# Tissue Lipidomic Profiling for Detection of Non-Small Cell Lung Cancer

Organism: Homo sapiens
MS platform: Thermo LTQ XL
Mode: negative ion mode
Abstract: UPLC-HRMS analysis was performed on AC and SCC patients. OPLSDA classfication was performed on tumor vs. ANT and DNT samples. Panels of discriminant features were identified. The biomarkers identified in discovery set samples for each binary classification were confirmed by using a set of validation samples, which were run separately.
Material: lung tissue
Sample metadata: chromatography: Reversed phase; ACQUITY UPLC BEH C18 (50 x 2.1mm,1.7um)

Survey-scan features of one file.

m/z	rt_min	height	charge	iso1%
787.5504	6.50	2.7e5	-	-
846.5891	6.50	2.4e5	-	-
819.5511	6.50	1.9e5	-	-
459.0598	6.50	1.2e5	-	-
839.5483	6.50	1.2e5	-	-
196.9835	6.50	1.1e5	-	-
813.5530	6.50	1.0e5	-	-
183.0666	6.50	9.2e4	-	-
188.0456	6.50	8.8e4	-	-
208.0257	6.50	8.6e4	-	-
265.1479	6.50	7.3e4	-	-
115.9193	6.50	7.0e4	-	-
770.5362	6.52	2.9e5	-	-
781.5384	6.52	1.2e5	-	-
897.5676	6.52	8.2e4	-	-
194.0351	6.52	7.0e4	-	-
280.0926	6.52	6.7e4	-	-
233.0466	6.52	6.3e4	-	-
219.0454	6.54	1.3e5	-	-
725.5130	6.54	1.2e5	-	-
179.0552	6.54	1.0e5	-	-
216.0125	6.54	1.0e5	-	-
872.5421	6.54	1.0e5	-	-
159.0657	6.54	8.5e4	-	-
217.0479	6.56	4.7e5	-	-
885.4357	6.56	2.0e5	-	-
132.8665	6.56	1.6e5	-	-
840.5408	6.56	1.6e5	-	-
269.2122	6.56	8.2e4	-	-
774.5807	6.56	7.3e4	-	-
221.3894	6.59	2.4e5	-	-
136.0140	6.61	1.9e5	-	-
896.5649	6.61	1.5e5	-	-
117.0192	6.61	1.4e5	-	-
221.6401	6.61	1.3e5	-	-
244.0672	6.61	1.0e5	-	-
226.0366	6.61	6.9e4	-	-
903.5820	6.63	4.1e5	1	52
647.5408	6.63	1.4e5	-	-
866.5558	6.63	1.4e5	-	-
